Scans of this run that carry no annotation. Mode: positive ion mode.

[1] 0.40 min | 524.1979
S over 30%	182.0812 165.0544 136.0754
M 5 to 30%	183.0838 166.0572 147.0441 137.0789 123.0438 119.0487

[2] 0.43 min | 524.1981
S over 30%	182.0810 165.0547 136.0753
M 5 to 30%	183.0836 166.0576 147.0432 137.0778 123.0439 119.0492
W up to 5%	365.1043 275.1082 148.0491 127.0382

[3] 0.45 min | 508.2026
S over 30%	166.0861 120.0806
M 5 to 30%	167.0899 149.0593 121.0833
W up to 5%	131.0489

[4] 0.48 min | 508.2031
S over 30%	166.0861 120.0806
M 5 to 30%	167.0892 149.0597 121.0842
W up to 5%	131.0488

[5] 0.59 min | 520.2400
S over 30%	166.0857 120.0801
M 5 to 30%	365.1077 311.0721 167.0894 149.0618 131.0471 121.0823
W up to 5%	303.1028 103.0528

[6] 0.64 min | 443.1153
S over 30%	443.1173 317.0842
M 5 to 30%	318.0946 276.9983 242.1003 149.0190 120.0790
W up to 5%	145.0512

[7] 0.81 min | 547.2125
S over 30%	188.0706
M 5 to 30%	205.0972 189.0743 146.0596
W up to 5%	206.0994 159.0928 144.0807

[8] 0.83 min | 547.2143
S over 30%	188.0706
M 5 to 30%	205.0968 189.0735 146.0598
W up to 5%	206.0984 159.0913 144.0804

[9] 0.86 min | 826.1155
S over 30%	622.0287
M 5 to 30%	623.0320 205.0968 188.0706
W up to 5%	624.0367 203.0526 189.0747

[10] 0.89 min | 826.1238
S over 30%	622.0292
M 5 to 30%	623.0326 205.0980 188.0704
W up to 5%	624.0369 206.0995 203.0526 189.0729

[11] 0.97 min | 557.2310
S over 30%	188.0703
M 5 to 30%	335.1245 205.0970 189.0739 146.0581
W up to 5%	289.1185 206.0976 188.0259 159.0915

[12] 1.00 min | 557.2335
S over 30%	205.0960 188.0705
M 5 to 30%	335.1229 206.1020 189.0756 159.0923 146.0607
W up to 5%	336.1081 317.1011 289.1216 144.0777

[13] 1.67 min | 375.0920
S over 30%	127.0386
M 5 to 30%	159.0299 128.0428

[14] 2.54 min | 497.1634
S over 30%	497.1626
M 5 to 30%	317.0822

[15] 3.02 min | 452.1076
S over 30%	395.0930 393.1149 329.0844 149.0212 127.0382
M 5 to 30%	396.0996 394.1172 369.0486 353.0812 351.0383 330.0874 311.0716 269.0611 267.0819 219.0211 201.0048 185.0426 182.9979
W up to 5%	437.1112 387.0596 345.0493 327.0367 267.0219 261.0274 227.0514 167.0331 164.9865 148.9951

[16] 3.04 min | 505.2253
S over 30%	505.2247
M 5 to 30%	335.0953 194.0515 193.0476
W up to 5%	229.1189 201.1236 165.0942

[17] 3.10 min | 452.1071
S over 30%	395.0925 393.1187 329.0847 149.0206
M 5 to 30%	396.0987 353.0875 351.0383 330.0952 311.0702 267.0911 185.0410 127.0349

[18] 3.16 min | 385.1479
S over 30%	385.1463
M 5 to 30%	223.0910 178.0726 147.0446
W up to 5%	207.1433

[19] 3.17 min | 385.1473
S over 30%	385.1472
M 5 to 30%	252.1088 223.0952 207.1377 178.0730 147.0452
W up to 5%	225.1452 147.0278

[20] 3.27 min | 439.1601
S over 30%	248.0014 204.0119
M 5 to 30%	439.1554 301.1209 266.0105 255.1133 249.0054 206.0048 205.0130 193.0508 149.0052 144.0439
W up to 5%	317.1419 256.1032 249.9973 245.0647 176.0173

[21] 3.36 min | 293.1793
S over 30%	202.1080 145.0495 123.1168 102.0911
M 5 to 30%	291.1729 287.0504 269.0335 193.1415 177.0561 149.0627 99.0443 81.0687

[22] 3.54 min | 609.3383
S over 30%	163.0757 161.0603 131.0490
M 5 to 30%	609.3407 341.1837 313.1856 228.1018 156.0771 137.0590 133.0637 132.0540
W up to 5%	323.1262 312.1337 311.1284 297.1142 291.1071 269.1643 219.0983 187.0762 179.0671 175.0718 164.0785 162.0639 147.0413 103.0533

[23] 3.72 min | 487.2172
S over 30%	487.2190
M 5 to 30%	485.2026 403.1637 335.0928
W up to 5%	460.1663 459.1634 441.1477 357.1244 333.0800 293.1752 219.1472 145.0494

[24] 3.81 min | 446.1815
S over 30%	287.1263
M 5 to 30%	405.1242 363.1057 288.1352 247.1328 229.1263 201.1289 187.1096 145.0585 127.0382 105.0702
W up to 5%	197.1138 173.0950 171.0786 162.0269 147.1183 130.0481 109.0301 85.0261

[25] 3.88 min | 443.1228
S over 30%	195.0665 177.0555
M 5 to 30%	196.0700 167.0710 149.0597 145.0625 127.0389
W up to 5%	289.0536 178.0585 151.0747 130.0514 102.0925 84.0445

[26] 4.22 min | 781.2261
S over 30%	341.1060
M 5 to 30%	342.1057 324.0967 323.0932 312.0974 311.0935 291.0670 179.0733 163.0765 162.0692 161.0605 151.0755 150.0673 149.0593 127.0403
W up to 5%	397.1387 343.1109 305.0805 295.0962 293.0873 217.0496 187.0394 180.0770 159.0302 147.0459 145.0510 137.0586 109.0288

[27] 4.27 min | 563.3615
S over 30%	293.1749
M 5 to 30%	294.1777 275.1615
W up to 5%	295.1799 293.1240 291.1569 289.0546 276.1671 203.0399 177.0541 169.0156

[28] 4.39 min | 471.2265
S over 30%	471.2245 335.0988
M 5 to 30%	336.1002
W up to 5%	469.2482 275.0843 219.0233 102.0704

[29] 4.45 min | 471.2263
S over 30%	471.2265
M 5 to 30%	469.2103
W up to 5%	335.0978 203.1451

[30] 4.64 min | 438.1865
S over 30%	145.0620 130.0521
M 5 to 30%	404.2086 403.2128 334.1721 317.1410 300.1836 293.1010 291.1248 277.1657 275.1529 268.2070 259.1566 199.0731 186.1391 173.0950 169.0627 162.0242 153.0700 147.0264 146.0650 144.0112 142.0327 132.0808 125.0725 116.0195 84.0461
W up to 5%	257.0789

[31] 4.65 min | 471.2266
S over 30%	471.2267
M 5 to 30%	335.0994
W up to 5%	339.1868 336.0992 333.0831 317.0870 291.0400 275.0760 249.0303 219.1800 219.0228 201.1697 127.0410 81.0710

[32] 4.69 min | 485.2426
S over 30%	485.2433
M 5 to 30%	349.1148 317.0879 221.1922 219.1790 135.1214
W up to 5%	483.2728 355.1506 347.0964 339.1806 318.0946 275.1643 203.1805 123.1169 81.0717

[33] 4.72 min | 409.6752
S over 30%	217.0850 171.0781 145.0627 130.0518 125.0725 84.0462
M 5 to 30%	403.2092 334.1740 300.1810 291.1294 277.1634 259.1542 232.1395 215.1124 200.0591 190.0705 173.0453 172.0826 169.0648 164.0555 161.0429 156.0685 155.0847 154.0521 153.0688 147.0282 116.0368 88.0405

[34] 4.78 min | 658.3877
S over 30%	658.3881 227.1423
M 5 to 30%	614.8710 489.2786 488.7794 185.0946 86.0976
W up to 5%	649.3879 615.8689 615.3782 545.3279 532.3014 515.2825 489.7801 480.2629 479.7693 445.7631 445.2610 340.2298 298.1778 293.1763 280.1656 245.1289 228.1472 199.1483 157.0980 87.1010 70.0673

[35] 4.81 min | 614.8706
S over 30%	614.8689 445.2588
M 5 to 30%	469.2421 452.2383 451.2361 446.2688 445.7618 291.1996 227.1423 199.1443 175.1217 86.0973
W up to 5%	312.2352

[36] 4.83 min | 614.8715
S over 30%	614.8699 445.2602
M 5 to 30%	445.7628 340.2308 227.1423 199.1491 185.0922 175.1168 112.0881 86.0976
W up to 5%	592.3442 575.3177 502.3065 484.1957 446.2599 437.2531 436.7430 417.2578 298.1776 291.1919 280.1720 228.1417 179.0462 162.0226 157.1089

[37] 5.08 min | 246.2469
S over 30%	246.2452
M 5 to 30%	228.2347 106.0866 88.0777
W up to 5%	109.0633 105.0686

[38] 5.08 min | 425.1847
S over 30%	425.1835 381.1917 289.0573
M 5 to 30%	382.2032 339.1794 290.0621 287.0440 245.0646 203.0567 177.0060
W up to 5%	355.1470 340.1818

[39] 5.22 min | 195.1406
S over 30%	138.0675
M 5 to 30%	139.0577 123.0444 110.0723 93.0725 79.0549
W up to 5%	135.0466 133.1030 107.0511 105.0457 91.0533 83.0619 81.0712

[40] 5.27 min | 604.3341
S over 30%	308.0946 233.0602 179.0504 162.0240
M 5 to 30%	604.3313 473.2745 310.0928 309.0981 290.0836 279.2353 277.2169 245.0619 234.0695 202.0918 180.0526 179.1448 173.1183 170.0269 161.1345 155.1092 144.0090 133.1028 130.0526 76.0234
W up to 5%	189.1169 174.0967 151.1095 142.0402

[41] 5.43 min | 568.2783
S over 30%	145.0626
M 5 to 30%	199.0740 169.1039 155.0874 146.0666 141.0712
W up to 5%	300.1793 274.1072 228.0997 156.0905 154.0787 142.0762 130.0526 129.0716 117.0712 116.0346

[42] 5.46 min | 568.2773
S over 30%	145.0625
M 5 to 30%	274.1096 199.0758 169.1024 155.0879 146.0653 141.0723 129.0704
W up to 5%	565.3415 387.2099 300.1878 277.1640 171.0777 169.0627 156.0925 143.0870 142.0752 130.0548 127.0517 117.0698 99.0570 88.0237

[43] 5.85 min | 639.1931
S over 30%	163.0782 131.0509
M 5 to 30%	639.1970 501.1671 501.1310 365.1141 339.0916 291.1013 185.0596 179.0748 164.0837 161.0621 147.0467 133.0694 132.0538 121.0293 103.0564

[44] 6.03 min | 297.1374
S over 30%	133.0669
M 5 to 30%	134.0700 105.0711
W up to 5%	107.0864 102.0898

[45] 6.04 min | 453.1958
S over 30%	453.1944
M 5 to 30%	133.0674

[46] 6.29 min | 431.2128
S over 30%	135.0818 119.0870
M 5 to 30%	136.0856 133.0659 129.0562 120.0907 111.0459 107.0868
W up to 5%	281.1428 147.0670 134.0691 105.0715 91.0541

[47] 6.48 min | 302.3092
S over 30%	302.3085
M 5 to 30%	284.3018 123.1175 106.0868

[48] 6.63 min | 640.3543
S over 30%	556.3102 337.2796 188.0950
M 5 to 30%	557.3181 538.3007 338.2805 299.2649 294.0764 225.2248 220.0377 206.1077 189.0981 170.0836 152.0721 140.0705 122.0616
W up to 5%	640.3503 586.3257 539.3118 339.2825

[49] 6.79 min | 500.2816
S over 30%	457.2380
M 5 to 30%	500.2795 473.2034 458.2424 439.2302 338.2807 337.2785 195.0033
W up to 5%	474.2121 459.2581 440.2318 378.2727 377.2675 359.2601 176.9916 164.0084 145.9966 120.9670 69.0723

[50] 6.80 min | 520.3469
S over 30%	184.0756
M 5 to 30%	520.3475 185.0787 125.0014 104.1083
W up to 5%	502.3373 337.2786 258.1136 86.0977

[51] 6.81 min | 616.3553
S over 30%	532.3109 313.2783 188.0950
M 5 to 30%	540.0161 533.3167 514.2980 314.2820 294.0768 220.0393 206.1032 170.0834 152.0723 140.0735 122.0598
W up to 5%	616.3557 581.3342 580.3290 563.3300 562.3195 558.0334 515.3026 477.9961 475.9977 455.9971 415.9760 393.9779 189.0979 134.0630

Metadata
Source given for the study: food metagenome
Acquired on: maXis
Study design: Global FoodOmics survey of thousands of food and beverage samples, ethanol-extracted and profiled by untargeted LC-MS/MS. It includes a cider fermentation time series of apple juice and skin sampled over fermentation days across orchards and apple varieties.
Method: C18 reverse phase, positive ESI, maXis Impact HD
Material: beverage
Extract: ethanol-water
Dataset: GFOP - Food - Plate1-26;28
